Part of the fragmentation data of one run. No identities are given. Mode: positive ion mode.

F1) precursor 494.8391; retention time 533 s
177.1103, int 100 / 133.0851, int 85 / 144.0758, int 77 / 289.1613, int 67 / 333.1928, int 66 / 481.2591, int 41 / 375.1974, int 32 / 427.2112, int 30 / 331.1696, int 23 / 377.2151, int 23 / 261.1255, int 22 / 221.1366, int 21

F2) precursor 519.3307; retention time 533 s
519.3304, int 100 / 517.3672, int 60 / 133.0862, int 9 / 162.9901, int 7 / 359.2054, int 7 / 160.9726, int 6 / 180.9991, int 5 / 144.0762, int 5 / 255.2333, int 5 / 378.2129, int 4 / 188.0998, int 4 / 439.1642, int 4

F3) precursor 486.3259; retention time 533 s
333.1852, int 100 / 133.0857, int 54 / 177.1114, int 47 / 377.2115, int 46 / 375.2138, int 44 / 443.2918, int 31 / 427.2010, int 29 / 289.1647, int 29

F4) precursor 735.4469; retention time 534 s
283.2612, int 100 / 284.2619, int 29 / 133.0848, int 18 / 166.0900, int 16 / 177.1124, int 16 / 144.0753, int 15 / 232.1289, int 10 / 421.2376, int 8 / 210.1141, int 8 / 377.2097, int 8 / 124.0791, int 7 / 188.1029, int 6 / 221.1373, int 6 / 569.3082, int 6 / 254.1400, int 5 / 735.4415, int 5 / 333.1869, int 5 / 415.3441, int 5

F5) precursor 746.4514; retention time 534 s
283.2611, int 100 / 144.0757, int 30 / 166.0898, int 26 / 284.2640, int 18 / 177.1123, int 15 / 133.0862, int 13 / 188.0984, int 11 / 102.0682, int 9 / 377.2130, int 9 / 221.1197, int 6 / 463.2554, int 6 / 285.2595, int 6 / 178.1189, int 6 / 507.2765, int 6 / 485.3195, int 6 / 243.1239, int 5

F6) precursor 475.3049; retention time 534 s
475.3053, int 100 / 473.3415, int 41 / 472.2989, int 9 / 133.0858, int 6 / 377.2097, int 6 / 144.0779, int 5 / 333.1842, int 5 / 177.1115, int 4 / 166.0885, int 4 / 463.2468, int 3 / 437.2348, int 3 / 457.3172, int 2 / 221.1335, int 2 / 375.2065, int 2 / 472.8069, int 2 / 134.0848, int 2

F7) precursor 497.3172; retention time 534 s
497.3163, int 100 / 255.2314, int 7 / 221.1414, int 6 / 482.2608, int 6 / 133.0831, int 6 / 166.0867, int 5 / 144.0744, int 5 / 333.1833, int 4

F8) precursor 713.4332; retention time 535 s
283.2614, int 100 / 133.0855, int 22 / 284.2640, int 19 / 144.0763, int 16 / 166.0880, int 14 / 177.1123, int 13 / 188.1013, int 8 / 210.1145, int 8 / 221.1386, int 7 / 333.1898, int 6 / 657.3542, int 6 / 232.1315, int 6 / 421.2385, int 6 / 124.0802, int 6 / 351.2321, int 5 / 701.3958, int 5 / 239.2364, int 5 / 254.1424, int 5

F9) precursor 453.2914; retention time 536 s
453.2908, int 100 / 133.0837, int 12 / 177.1105, int 8 / 450.2775, int 6 / 144.0748, int 5 / 377.2128, int 5 / 391.1903, int 4 / 333.1888, int 4 / 450.7825, int 4 / 221.1366, int 4 / 289.1618, int 3 / 166.0919, int 3 / 451.2901, int 3

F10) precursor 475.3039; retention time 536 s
475.3037, int 100 / 473.3417, int 38 / 289.1620, int 7 / 333.1862, int 7 / 377.2181, int 7 / 133.0842, int 7 / 166.0867, int 5 / 375.1995, int 5 / 144.0787, int 5 / 450.2850, int 4 / 255.2292, int 4

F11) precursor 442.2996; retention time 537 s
309.2768, int 100 / 333.1870, int 75 / 377.2148, int 71 / 177.1086, int 62 / 133.0842, int 62 / 437.2330, int 53 / 144.0725, int 50 / 289.1564, int 42

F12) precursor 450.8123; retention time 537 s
333.1880, int 100 / 177.1103, int 97 / 144.0761, int 90 / 277.0949, int 87 / 133.0851, int 74 / 428.2715, int 70 / 221.1363, int 64 / 233.0691, int 61 / 377.2141, int 59 / 166.0875, int 51 / 437.2321, int 49

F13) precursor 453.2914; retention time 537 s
453.2919, int 100 / 333.1892, int 12 / 133.0842, int 10 / 450.7856, int 9 / 177.1102, int 6 / 451.2787, int 6 / 375.1967, int 6 / 450.2818, int 6 / 377.2147, int 5 / 144.0765, int 5 / 289.1626, int 5

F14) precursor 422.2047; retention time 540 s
365.1914, int 100 / 281.1339, int 28 / 207.0583, int 18 / 129.0175, int 16 / 157.0103, int 14 / 327.1422, int 13 / 309.1274, int 12 / 185.0796, int 11 / 315.1132, int 9 / 139.0018, int 8 / 369.1518, int 7 / 111.0061, int 7

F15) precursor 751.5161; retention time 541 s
751.5165, int 100 / 748.5601, int 1

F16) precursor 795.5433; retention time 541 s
795.5419, int 100 / 283.2602, int 7

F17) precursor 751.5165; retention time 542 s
751.5155, int 100 / 133.0867, int 1

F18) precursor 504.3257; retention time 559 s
504.3253, int 100 / 166.0864, int 8 / 377.2112, int 8 / 133.0868, int 7 / 501.3690, int 6 / 144.0764, int 5 / 333.1875, int 5 / 177.1133, int 5 / 501.8170, int 4 / 502.3781, int 4

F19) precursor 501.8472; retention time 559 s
377.2137, int 100 / 177.1128, int 85 / 144.0759, int 58 / 333.1867, int 56 / 419.2041, int 46 / 133.0845, int 34 / 221.1373, int 33

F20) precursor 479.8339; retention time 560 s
133.0861, int 100 / 177.1109, int 74 / 144.0776, int 52 / 289.1623, int 43 / 377.2142, int 30 / 166.0875, int 28 / 421.2360, int 24 / 435.2114, int 23 / 221.1359, int 22 / 333.1891, int 21 / 419.2197, int 19 / 463.2582, int 19

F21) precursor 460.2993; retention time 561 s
460.2982, int 100 / 133.0856, int 15 / 458.3515, int 10 / 457.7842, int 9 / 457.2972, int 8 / 377.2045, int 7 / 333.1878, int 6

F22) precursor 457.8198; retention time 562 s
377.2115, int 100 / 177.1075, int 68 / 188.1023, int 68 / 133.0859, int 65 / 166.0881, int 58 / 333.1910, int 58 / 289.1618, int 54 / 144.0743, int 49

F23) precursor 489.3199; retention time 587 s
489.3185, int 100 / 177.1086, int 12 / 421.2411, int 10 / 188.0995, int 9 / 133.0853, int 8 / 487.2984, int 7 / 486.3103, int 6 / 487.3572, int 6 / 377.2100, int 6 / 378.2172, int 5

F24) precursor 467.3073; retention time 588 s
467.3061, int 100 / 177.1119, int 13 / 133.0849, int 10 / 289.1604, int 9 / 333.1845, int 7 / 283.2620, int 7 / 377.2111, int 7 / 325.2715, int 6 / 144.0781, int 6 / 233.0679, int 6 / 438.2361, int 6 / 427.2949, int 5 / 443.3090, int 5 / 166.0882, int 5 / 375.2026, int 4 / 437.2366, int 4 / 391.1928, int 4 / 419.2220, int 4

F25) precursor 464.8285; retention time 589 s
333.1860, int 100 / 377.2164, int 87 / 133.0842, int 75 / 233.0625, int 72 / 221.1389, int 72 / 144.0742, int 64

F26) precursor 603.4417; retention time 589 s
603.4423, int 100 / 600.4199, int 4

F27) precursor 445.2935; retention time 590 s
445.2922, int 100 / 443.3267, int 17 / 442.2889, int 10

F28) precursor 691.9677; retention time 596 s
311.2899, int 100 / 690.4142, int 73 / 188.1037, int 69 / 144.0724, int 67 / 690.0861, int 57 / 133.0885, int 53 / 333.1814, int 38 / 178.1144, int 36 / 377.2215, int 34

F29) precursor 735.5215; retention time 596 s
735.5212, int 100

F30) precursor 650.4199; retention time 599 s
647.4686, int 100 / 648.4716, int 63 / 650.4186, int 25 / 311.2917, int 4 / 177.1091, int 3 / 166.0897, int 3 / 133.0869, int 3

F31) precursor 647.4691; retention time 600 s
647.4694, int 100 / 311.2911, int 1

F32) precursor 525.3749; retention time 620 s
525.3739, int 100 / 523.3611, int 6

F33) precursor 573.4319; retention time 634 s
573.4306, int 100

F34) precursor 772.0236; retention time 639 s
177.1111, int 100 / 133.0864, int 89 / 144.0775, int 85 / 188.1014, int 49 / 210.1169, int 45 / 276.1544, int 37 / 333.1890, int 33 / 232.1296, int 32 / 166.0888, int 30 / 421.2386, int 28 / 221.1426, int 26

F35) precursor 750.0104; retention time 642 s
133.0859, int 100 / 177.1111, int 68 / 166.0892, int 57 / 144.0757, int 34 / 188.1051, int 26 / 265.1623, int 21 / 232.1284, int 19 / 421.2342, int 16 / 333.1882, int 16 / 745.4006, int 15 / 175.0935, int 15 / 221.1351, int 15 / 750.0157, int 14 / 378.2178, int 14 / 199.1208, int 13 / 289.1684, int 13 / 155.0959, int 13 / 358.2652, int 11

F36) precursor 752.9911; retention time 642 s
752.9902, int 100 / 177.1108, int 8 / 144.0767, int 7 / 421.2401, int 5 / 377.2150, int 4 / 188.1005, int 4 / 166.0886, int 4 / 221.1329, int 3 / 122.0605, int 3 / 133.0863, int 3 / 513.3740, int 3 / 333.1880, int 2

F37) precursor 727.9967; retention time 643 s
133.0874, int 100 / 177.1115, int 64 / 166.0897, int 47 / 144.0755, int 44 / 221.1383, int 35 / 188.1023, int 32 / 377.2131, int 29 / 333.1888, int 28 / 421.2401, int 23 / 232.1290, int 21 / 155.0997, int 16 / 178.1147, int 15 / 175.0920, int 14 / 413.2736, int 13 / 341.3392, int 13 / 481.2667, int 13 / 131.0710, int 12 / 287.1456, int 12

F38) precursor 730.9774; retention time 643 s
730.9760, int 100 / 166.0884, int 12 / 177.1115, int 6 / 133.0859, int 6 / 144.0749, int 5 / 188.1030, int 5 / 377.2112, int 4 / 333.1871, int 3 / 254.1405, int 3 / 375.1984, int 3 / 728.9873, int 2 / 334.1904, int 2 / 314.2394, int 2 / 421.2336, int 2 / 728.4973, int 2 / 393.2152, int 2 / 210.1190, int 2 / 567.2818, int 2

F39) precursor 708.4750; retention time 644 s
133.0857, int 100 / 177.1100, int 84 / 188.0991, int 81 / 144.0767, int 81 / 166.0886, int 60 / 210.1152, int 54 / 221.1371, int 35 / 463.2428, int 32 / 421.2329, int 28 / 377.2090, int 23 / 701.3872, int 23 / 134.0876, int 22 / 254.1402, int 21 / 333.1918, int 21 / 513.3735, int 20 / 543.3826, int 20 / 314.2450, int 19 / 131.0698, int 18

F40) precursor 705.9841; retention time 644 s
177.1111, int 100 / 133.0849, int 81 / 144.0757, int 66 / 166.0871, int 43 / 333.1852, int 35 / 377.2134, int 34 / 188.1006, int 30 / 210.1149, int 28 / 421.2398, int 25 / 221.1365, int 24 / 265.1653, int 20 / 485.3417, int 19 / 124.0812, int 16 / 175.0947, int 14 / 232.1283, int 14 / 701.3885, int 14 / 515.3495, int 13 / 702.3834, int 12

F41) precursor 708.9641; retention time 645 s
708.9637, int 100 / 133.0860, int 8 / 144.0762, int 7 / 166.0889, int 6 / 177.1100, int 6 / 188.1024, int 3 / 377.2149, int 3 / 333.1869, int 3 / 221.1367, int 2 / 421.2395, int 2 / 441.3164, int 2 / 527.3844, int 2 / 210.1159, int 2 / 375.1938, int 2 / 232.1267, int 2 / 463.2475, int 2 / 419.2309, int 1 / 117.0905, int 1

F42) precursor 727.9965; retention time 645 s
177.1129, int 100 / 144.0768, int 90 / 133.0869, int 89 / 166.0861, int 85 / 188.1042, int 60 / 333.1845, int 51 / 377.2147, int 46 / 378.2160, int 46 / 289.1651, int 40 / 210.1156, int 39 / 421.2292, int 38 / 331.1741, int 36 / 221.1351, int 34 / 199.1219, int 32

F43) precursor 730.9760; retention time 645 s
730.9767, int 100 / 133.0873, int 15 / 166.0889, int 14 / 177.1108, int 11 / 421.2391, int 7 / 117.0899, int 7 / 210.1093, int 6 / 144.0780, int 6 / 254.1363, int 5 / 221.1396, int 5 / 378.2199, int 5

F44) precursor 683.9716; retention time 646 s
133.0853, int 100 / 177.1110, int 57 / 166.0880, int 50 / 144.0756, int 46 / 188.1009, int 35 / 333.1830, int 22 / 377.2170, int 20 / 419.2234, int 18 / 485.3441, int 18 / 221.1386, int 18 / 210.1120, int 16 / 117.0915, int 15 / 421.2408, int 13 / 513.3755, int 13 / 134.0887, int 13 / 232.1271, int 11 / 657.3456, int 11 / 413.2902, int 10

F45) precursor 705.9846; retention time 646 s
166.0901, int 100 / 133.0866, int 98 / 144.0766, int 85 / 177.1101, int 69 / 377.2177, int 43 / 232.1255, int 43 / 421.2413, int 42 / 210.1141, int 34 / 188.1017, int 34 / 221.1373, int 33 / 333.1848, int 28 / 117.0918, int 20 / 283.1740, int 17 / 657.3553, int 17 / 567.3094, int 16 / 701.3944, int 16 / 243.1178, int 15 / 111.1158, int 15

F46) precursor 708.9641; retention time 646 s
708.9640, int 100 / 144.0758, int 6 / 133.0850, int 5 / 177.1118, int 4 / 188.1027, int 4 / 701.3899, int 3 / 221.1403, int 3 / 421.2409, int 2 / 199.0885, int 2 / 134.0885, int 2 / 333.1895, int 2 / 529.3679, int 2 / 210.1101, int 2 / 375.1977, int 2

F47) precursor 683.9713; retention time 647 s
133.0857, int 100 / 177.1111, int 90 / 144.0757, int 55 / 166.0893, int 51 / 377.2146, int 47 / 221.1374, int 47 / 421.2395, int 37 / 333.1862, int 32 / 188.1016, int 29 / 232.1244, int 26 / 117.0903, int 20 / 378.2150, int 19 / 169.1929, int 17 / 134.0896, int 16 / 210.1142, int 14 / 419.2216, int 14 / 507.2839, int 14 / 124.0792, int 13

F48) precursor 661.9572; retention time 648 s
133.0870, int 100 / 177.1106, int 85 / 144.0753, int 67 / 166.0883, int 59 / 333.1865, int 50 / 188.1015, int 44 / 377.2147, int 39 / 210.1155, int 31 / 178.1142, int 30 / 221.1351, int 22 / 657.3606, int 21 / 413.2847, int 17 / 457.3139, int 16 / 499.3625, int 16 / 102.0691, int 16 / 232.1256, int 15 / 134.0893, int 14 / 254.1365, int 14

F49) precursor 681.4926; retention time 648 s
133.0862, int 100 / 177.1119, int 49 / 377.2104, int 32 / 144.0763, int 31 / 333.1867, int 24 / 421.2411, int 21 / 679.4407, int 18 / 166.0883, int 16 / 221.1372, int 14 / 102.0696, int 14 / 117.0916, int 12 / 469.3499, int 12 / 657.3642, int 11 / 131.0693, int 11 / 463.2537, int 10 / 595.3367, int 10 / 124.0793, int 9 / 441.3156, int 9

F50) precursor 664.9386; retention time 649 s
664.9372, int 100 / 133.0859, int 6 / 166.0892, int 5 / 144.0759, int 5 / 177.1104, int 4 / 188.1007, int 4 / 377.2127, int 3 / 421.2372, int 3 / 210.1160, int 2 / 657.3632, int 2 / 613.3355, int 2 / 469.3543, int 2 / 375.1942, int 2 / 333.1844, int 2 / 232.1265, int 1 / 221.1349, int 1 / 117.0903, int 1 / 254.1404, int 1

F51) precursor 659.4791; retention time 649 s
133.0856, int 100 / 177.1106, int 70 / 144.0762, int 58 / 221.1360, int 37 / 166.0890, int 31 / 377.2125, int 28 / 421.2410, int 22 / 188.1017, int 21 / 210.1160, int 17 / 333.1877, int 15 / 124.0809, int 14 / 485.3461, int 11 / 341.3395, int 10 / 178.1114, int 10 / 471.3280, int 10 / 613.3415, int 10 / 102.0676, int 10 / 117.0913, int 9

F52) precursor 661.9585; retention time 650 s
133.0853, int 100 / 177.1113, int 95 / 144.0759, int 71 / 377.2158, int 44 / 333.1855, int 38 / 188.1012, int 38 / 166.0889, int 37 / 421.2392, int 32 / 659.4649, int 30 / 221.1366, int 27 / 210.1127, int 25 / 657.3623, int 20 / 265.1657, int 17 / 117.0915, int 15 / 463.2480, int 13 / 613.3410, int 12 / 155.0987, int 12 / 378.2168, int 11

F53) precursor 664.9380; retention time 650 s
664.9363, int 100 / 144.0757, int 7 / 166.0892, int 5 / 177.1101, int 5 / 133.0854, int 4 / 188.1034, int 3 / 421.2399, int 3 / 377.2076, int 3 / 419.2265, int 2 / 221.1358, int 2 / 210.1118, int 2 / 232.1282, int 2 / 471.3250, int 1 / 199.0939, int 1 / 420.2215, int 1 / 465.2692, int 1 / 543.3865, int 1 / 333.1872, int 1

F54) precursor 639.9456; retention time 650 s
177.1113, int 100 / 133.0852, int 98 / 144.0756, int 89 / 166.0882, int 65 / 188.1009, int 45 / 377.2117, int 42 / 221.1368, int 39 / 421.2392, int 30 / 210.1128, int 28 / 333.1839, int 25 / 569.3137, int 19 / 613.3383, int 18 / 265.1614, int 17 / 463.2519, int 17 / 375.1985, int 17 / 483.3647, int 15 / 146.0930, int 15 / 513.3792, int 15

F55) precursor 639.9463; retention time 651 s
177.1109, int 100 / 144.0760, int 96 / 133.0860, int 70 / 166.0890, int 37 / 377.2126, int 32 / 221.1365, int 30 / 188.1024, int 27 / 421.2376, int 23 / 333.1875, int 21 / 375.1937, int 16 / 210.1136, int 15 / 499.3564, int 15 / 334.1886, int 15 / 265.1642, int 14 / 155.1006, int 14 / 393.2102, int 14 / 232.1249, int 14 / 134.0889, int 14

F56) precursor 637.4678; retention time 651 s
133.0860, int 100 / 177.1118, int 85 / 144.0768, int 58 / 166.0896, int 37 / 421.2401, int 24 / 333.1874, int 23 / 377.2140, int 23 / 188.0997, int 20 / 221.1371, int 19 / 613.3392, int 17 / 515.3541, int 14 / 210.1149, int 13 / 134.0899, int 12 / 155.0972, int 12 / 378.2124, int 11 / 102.0686, int 11 / 199.1247, int 11 / 178.1184, int 11

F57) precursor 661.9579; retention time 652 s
177.1124, int 100 / 166.0908, int 70 / 659.4720, int 66 / 133.0839, int 60 / 188.1034, int 44 / 144.0769, int 38 / 620.4150, int 35 / 131.0700, int 31 / 421.2429, int 28 / 499.3588, int 23 / 515.3433, int 21 / 657.3383, int 20 / 155.0948, int 19 / 620.9060, int 19

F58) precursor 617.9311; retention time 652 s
133.0859, int 100 / 144.0771, int 86 / 615.4417, int 80 / 177.1113, int 79 / 166.0886, int 63 / 188.1012, int 51 / 221.1376, int 38 / 333.1872, int 37 / 155.0966, int 24 / 232.1246, int 23 / 421.2375, int 22 / 378.2137, int 20 / 102.0670, int 18 / 210.1134, int 17 / 377.2156, int 17 / 613.3436, int 17 / 499.3564, int 15 / 134.0895, int 15

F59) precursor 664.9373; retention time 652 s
664.9368, int 100 / 166.0887, int 10 / 333.1906, int 9 / 144.0769, int 9 / 377.2125, int 8 / 133.0868, int 7 / 177.1131, int 7 / 621.4158, int 6 / 620.9299, int 6

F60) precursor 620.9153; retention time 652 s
620.9113, int 100 / 144.0760, int 7 / 133.0845, int 6 / 177.1104, int 6 / 377.2116, int 4 / 166.0876, int 4 / 188.0989, int 3 / 333.1851, int 3 / 421.2396, int 2 / 210.1148, int 2 / 463.2466, int 1 / 334.1847, int 1 / 613.3461, int 1 / 427.3033, int 1 / 221.1366, int 1 / 413.2823, int 1 / 134.0869, int 1 / 513.3803, int 1

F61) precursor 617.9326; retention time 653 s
177.1112, int 100 / 133.0852, int 100 / 144.0762, int 67 / 166.0890, int 61 / 615.4437, int 50 / 377.2114, int 46 / 333.1844, int 34 / 221.1378, int 33 / 188.1022, int 30 / 421.2408, int 29 / 613.3406, int 23 / 102.0663, int 23 / 375.1947, int 19 / 499.3549, int 18 / 419.2266, int 16 / 232.1279, int 15 / 463.2506, int 14 / 155.1013, int 13

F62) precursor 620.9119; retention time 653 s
620.9121, int 100 / 133.0853, int 6 / 144.0751, int 6 / 177.1124, int 4 / 377.2122, int 3 / 166.0885, int 2 / 333.1870, int 2 / 421.2396, int 2 / 221.1360, int 2 / 613.3376, int 2 / 188.1008, int 2 / 471.3250, int 2 / 457.3102, int 1 / 614.3408, int 1 / 523.2705, int 1 / 567.3046, int 1 / 210.1134, int 1 / 419.2271, int 1

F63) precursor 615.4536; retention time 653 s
133.0855, int 100 / 177.1108, int 75 / 144.0760, int 57 / 166.0887, int 32 / 188.1013, int 31 / 377.2120, int 29 / 221.1375, int 27 / 155.0957, int 24 / 333.1870, int 23 / 613.3420, int 16 / 421.2402, int 16 / 210.1146, int 15 / 102.0680, int 15 / 569.3159, int 14 / 131.0718, int 11 / 471.3314, int 10 / 117.0908, int 10 / 124.0793, int 10

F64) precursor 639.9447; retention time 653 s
177.1118, int 100 / 133.0869, int 83 / 166.0881, int 71 / 144.0756, int 60 / 377.2114, int 52 / 188.0990, int 52 / 221.1410, int 33 / 413.2873, int 33 / 199.1293, int 30 / 199.0886, int 28 / 457.3144, int 27 / 421.2379, int 26 / 333.1862, int 24 / 613.3400, int 23

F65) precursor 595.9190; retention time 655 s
133.0858, int 100 / 177.1118, int 78 / 144.0759, int 53 / 377.2118, int 48 / 166.0881, int 48 / 333.1851, int 34 / 188.1009, int 31 / 221.1350, int 30 / 421.2365, int 20 / 419.2249, int 15 / 485.3455, int 15 / 232.1295, int 14 / 331.1728, int 14 / 463.2498, int 14 / 569.3154, int 14 / 102.0679, int 13 / 471.3203, int 13 / 131.0692, int 12

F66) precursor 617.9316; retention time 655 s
133.0858, int 100 / 177.1122, int 66 / 166.0887, int 64 / 221.1377, int 50 / 144.0768, int 50 / 421.2379, int 45 / 615.4432, int 34 / 333.1895, int 29 / 613.3391, int 26 / 188.1032, int 23 / 377.2075, int 19 / 557.4031, int 17 / 455.3343, int 16 / 232.1342, int 16 / 210.1118, int 15 / 507.2825, int 15 / 457.3132, int 14 / 499.3627, int 14

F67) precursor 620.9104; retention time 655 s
620.9113, int 100 / 133.0871, int 8 / 144.0769, int 8 / 177.1090, int 7 / 377.2111, int 5 / 289.1554, int 4 / 210.1157, int 4 / 166.0868, int 4

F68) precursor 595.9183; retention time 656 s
177.1107, int 100 / 133.0861, int 89 / 221.1383, int 55 / 166.0886, int 42 / 188.1032, int 31 / 144.0761, int 27 / 421.2395, int 24 / 134.0884, int 22 / 377.2098, int 22 / 178.1102, int 20 / 427.3032, int 19 / 507.2720, int 19 / 124.0801, int 18 / 375.2031, int 18 / 333.1860, int 18 / 122.0622, int 17 / 117.0923, int 16 / 265.1579, int 16

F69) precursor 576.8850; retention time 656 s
576.8835, int 100 / 133.0852, int 10 / 144.0747, int 6 / 177.1106, int 5 / 377.2134, int 4 / 188.1041, int 3 / 333.1856, int 3 / 166.0907, int 3 / 413.2879, int 3 / 199.0921, int 3 / 419.2229, int 2 / 471.3354, int 2 / 102.0693, int 2 / 569.3125, int 2 / 134.0870, int 2 / 146.0899, int 2 / 499.3554, int 2 / 570.3079, int 2

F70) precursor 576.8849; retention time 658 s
576.8835, int 100 / 144.0768, int 8 / 133.0855, int 6 / 177.1113, int 6 / 377.2109, int 5 / 333.1832, int 4 / 166.0871, int 4 / 421.2409, int 4 / 569.3112, int 4 / 221.1378, int 3 / 375.1892, int 3 / 455.3333, int 2 / 378.2176, int 2 / 463.2486, int 2 / 471.3213, int 2 / 526.2885, int 2 / 188.1006, int 2 / 265.1657, int 2

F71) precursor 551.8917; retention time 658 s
133.0851, int 100 / 177.1108, int 76 / 144.0753, int 75 / 166.0881, int 53 / 377.2138, int 39 / 525.2925, int 34 / 221.1378, int 29 / 333.1884, int 29 / 421.2353, int 26 / 124.0803, int 21 / 375.1973, int 20 / 507.2680, int 18 / 485.3395, int 18 / 481.2612, int 17 / 188.1010, int 17 / 210.1124, int 15 / 117.0944, int 15 / 471.3304, int 15

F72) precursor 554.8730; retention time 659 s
554.8706, int 100 / 133.0856, int 6 / 166.0887, int 6 / 177.1093, int 5 / 144.0758, int 4 / 525.2914, int 3 / 377.2134, int 3 / 378.2207, int 2 / 399.2664, int 2 / 333.1846, int 2 / 422.2423, int 2 / 500.3621, int 2 / 188.0997, int 2 / 463.2560, int 2 / 421.2347, int 2 / 221.1362, int 2 / 375.1940, int 2 / 507.2675, int 2

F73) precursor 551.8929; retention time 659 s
133.0852, int 100 / 177.1113, int 88 / 144.0749, int 63 / 166.0887, int 58 / 377.2110, int 34 / 421.2375, int 32 / 333.1850, int 27 / 221.1364, int 23 / 526.2941, int 19 / 525.2831, int 18 / 289.1589, int 18 / 188.1033, int 15 / 378.2210, int 14 / 419.2237, int 12 / 375.1991, int 11 / 463.2536, int 11 / 146.0912, int 11 / 481.2576, int 10

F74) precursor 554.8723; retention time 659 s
554.8714, int 100 / 133.0861, int 13 / 144.0766, int 9 / 177.1111, int 7 / 333.1859, int 5 / 221.1373, int 4 / 377.2122, int 3 / 421.2393, int 3 / 513.3788, int 2 / 526.2947, int 2 / 222.1455, int 2 / 525.2794, int 2 / 188.0960, int 2 / 199.0897, int 2 / 334.1958, int 2 / 422.2457, int 2 / 122.0672, int 2 / 419.2264, int 2

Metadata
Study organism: Homo sapiens
MS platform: maXis
Health: no asthma
Material: child mattress dust
Study: Mattress Dust
